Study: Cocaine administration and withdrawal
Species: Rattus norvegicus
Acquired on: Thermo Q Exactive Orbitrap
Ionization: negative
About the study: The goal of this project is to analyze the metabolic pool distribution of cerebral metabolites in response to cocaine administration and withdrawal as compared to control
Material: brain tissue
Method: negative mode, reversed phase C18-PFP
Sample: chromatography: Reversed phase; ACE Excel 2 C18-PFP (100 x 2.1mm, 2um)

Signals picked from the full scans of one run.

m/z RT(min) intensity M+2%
469.3 0.78 6.1e3 -
372.1 0.78 5.8e3 -
299.1 0.79 2.8e4 13
194.1 0.79 7.1e3 -
275.2 0.79 6.2e3 -
262.1 0.79 5.7e3 -
230.2 0.79 5.6e3 -
407.5 0.79 5.5e3 -
757.9 0.79 1.3e4 -
426.4 0.79 1.2e4 -
545.3 0.79 7.2e3 -
485.0 0.80 2.4e4 -
839.1 0.80 2.4e4 -
844.9 0.80 1.5e4 -
691.2 0.80 6.9e3 -
742.9 0.80 6.6e3 -
601.2 0.81 2.2e4 12
760.1 0.81 1.9e4 -
424.3 0.81 1.5e4 -
525.1 0.81 8.3e3 -
564.7 0.81 6.0e3 -
718.6 0.81 5.7e3 -
893.0 0.82 2.6e4 14
886.0 0.82 2.1e4 -
382.0 0.82 1.4e4 -
181.1 0.82 8.5e3 -
445.3 0.82 7.5e3 -
950.3 0.82 6.0e3 -
85.0 0.82 5.7e3 -
239.2 0.82 8.9e3 -
294.2 0.82 8.6e3 -
700.3 0.82 7.1e3 -
288.2 0.82 6.6e3 -
197.0 0.83 2.3e4 -
770.2 0.83 8.9e3 -
196.1 0.83 8.8e3 -
325.1 0.83 8.4e3 -
168.1 0.83 6.4e3 -
292.1 0.83 6.2e3 -
222.0 0.84 3.2e4 8
215.1 0.84 1.1e4 -
647.0 0.84 1.0e4 -
236.1 0.84 9.8e3 -
354.1 0.84 6.6e3 -
206.0 0.85 1.0e4 -
932.2 0.85 8.8e3 -
359.1 0.85 2.7e4 5
763.2 0.85 1.9e4 -
605.0 0.86 1.4e4 -
710.8 0.86 1.4e4 -
456.0 0.86 1.3e4 12
208.1 0.86 1.1e4 17
874.1 0.86 7.9e3 20
587.1 0.86 7.8e3 -
545.2 0.86 7.6e3 -
262.0 0.87 1.6e4 -
414.1 0.87 1.3e4 -
533.9 0.88 1.1e4 -
245.2 0.88 5.6e3 -
172.1 0.89 1.1e4 -
288.2 0.89 6.6e3 -
280.1 0.89 6.1e3 -
513.2 0.89 5.4e3 -
318.1 0.90 9.6e3 14
260.1 0.90 6.9e3 -
831.1 0.90 6.1e3 -
199.1 0.91 1.4e4 -
461.1 0.91 8.5e3 -
332.1 0.91 5.8e3 -
540.1 0.92 2.9e4 9
668.1 0.92 1.2e4 -
482.2 0.92 9.8e3 -
222.1 0.92 7.3e3 -
545.3 0.92 6.4e3 -
612.2 0.92 1.6e4 -
333.1 0.92 1.1e4 -
228.2 0.92 9.9e3 -
346.2 0.92 8.2e3 -
647.0 0.92 8.1e3 -
229.2 0.92 7.3e3 -
297.2 0.92 7.1e3 -
587.1 0.92 6.8e3 -
393.1 0.93 3.6e4 5
265.2 0.93 2.2e4 -
294.1 0.93 6.1e3 -
764.3 0.93 6.0e3 -
352.2 0.93 5.8e3 -
357.1 0.94 1.1e4 -
868.1 0.94 8.0e3 -
867.1 0.95 2.1e4 -
263.1 0.95 1.3e4 -
949.1 0.95 1.1e4 20
275.2 0.95 6.6e3 -
123.0 0.96 1.4e4 -
167.0 0.96 1.1e4 -
205.0 0.96 8.4e3 -
200.3 0.96 6.9e3 -
589.2 0.96 5.5e3 -
305.1 0.97 2.2e4 6
187.1 0.97 1.8e4 -
372.1 0.97 3.5e4 -
245.1 0.97 1.9e4 8
872.7 0.97 8.6e3 -
243.1 0.98 2.6e4 -
872.9 0.99 1.4e4 -
441.2 0.99 6.9e3 -
111.0 1.00 2.8e4 -
413.2 1.00 2.1e4 -
342.2 1.00 1.1e4 -
163.0 1.00 5.9e3 -
303.1 1.00 3.1e4 -
147.0 1.00 2.4e4 -
249.1 1.00 1.3e4 -
925.2 1.02 1.9e4 -
230.2 1.02 1.3e4 -
262.2 1.02 8.9e3 -
302.2 1.03 6.6e3 -
300.0 1.03 6.5e3 -
631.1 1.03 3.0e4 -
978.2 1.03 2.4e4 -
397.1 1.03 1.9e4 15
195.1 1.03 7.1e3 -
299.2 1.03 5.4e3 -
405.1 1.04 3.8e4 10
253.1 1.04 2.1e4 -
121.0 1.04 2.0e4 -
447.1 1.04 1.1e4 18
154.0 1.04 9.0e3 -
271.1 1.04 8.3e3 -
245.1 1.04 7.7e3 -
628.1 1.04 6.7e3 -
729.2 1.04 6.5e3 15
145.0 1.05 1.7e4 -
217.0 1.05 1.5e4 -
533.2 1.05 1.4e4 19
976.0 1.05 1.2e4 -
337.0 1.05 9.1e3 15
242.1 1.07 1.8e4 -
381.0 1.07 5.9e3 -
366.8 1.07 6.1e3 -
165.0 1.08 3.3e4 -
254.1 1.08 1.7e4 -
767.0 1.09 8.8e3 -
269.2 1.11 1.8e4 -
849.1 1.11 6.4e3 -
299.1 1.11 3.2e4 -
309.2 1.11 8.6e3 -
286.0 1.12 1.1e4 -
355.1 1.13 2.1e4 11
168.1 1.13 1.1e4 -
632.1 1.13 1.0e4 12
346.1 1.13 7.5e3 -
322.2 1.13 7.1e3 -
577.3 1.14 2.1e4 10
276.1 1.14 1.7e4 -
233.1 1.15 1.3e4 -
300.2 1.15 6.0e3 -
361.1 1.17 5.5e3 -
359.2 1.18 1.3e4 -
929.1 1.18 6.3e3 28
287.2 1.18 5.9e3 -
216.1 1.19 7.4e3 -
306.2 1.19 6.1e3 -
358.1 1.20 1.9e4 -
368.2 1.21 6.6e3 -
191.1 1.23 1.0e4 -
235.0 1.23 7.1e3 -
236.1 1.24 1.9e4 -
329.2 1.24 7.7e3 -
206.0 1.25 2.0e4 -
446.9 1.25 1.8e4 -
465.9 1.25 1.3e4 -
461.3 1.27 7.7e3 -
243.1 1.28 1.5e4 -
230.2 1.28 5.8e3 -
335.1 1.29 1.3e4 -
342.2 1.31 1.0e4 -
215.1 1.31 7.7e3 -
280.0 1.31 7.6e3 -
398.2 1.32 2.2e4 -
137.0 1.32 6.1e3 -
273.1 1.32 2.1e4 -
473.2 1.32 7.7e3 -
656.3 1.33 3.8e4 4
370.1 1.33 2.1e4 15
802.8 1.34 8.7e3 -
760.1 1.34 6.7e3 -
883.9 1.34 6.3e3 -
515.0 1.34 5.8e3 -
560.3 1.34 5.5e3 -
148.0 1.35 1.1e4 -
224.1 1.35 1.9e4 -
399.1 1.35 1.6e4 -
841.0 1.35 1.2e4 16
188.1 1.35 1.1e4 -
930.1 1.35 1.0e4 -
503.0 1.35 9.7e3 -
116.1 1.35 7.0e3 -
266.1 1.36 2.4e4 -
922.1 1.36 1.3e4 -
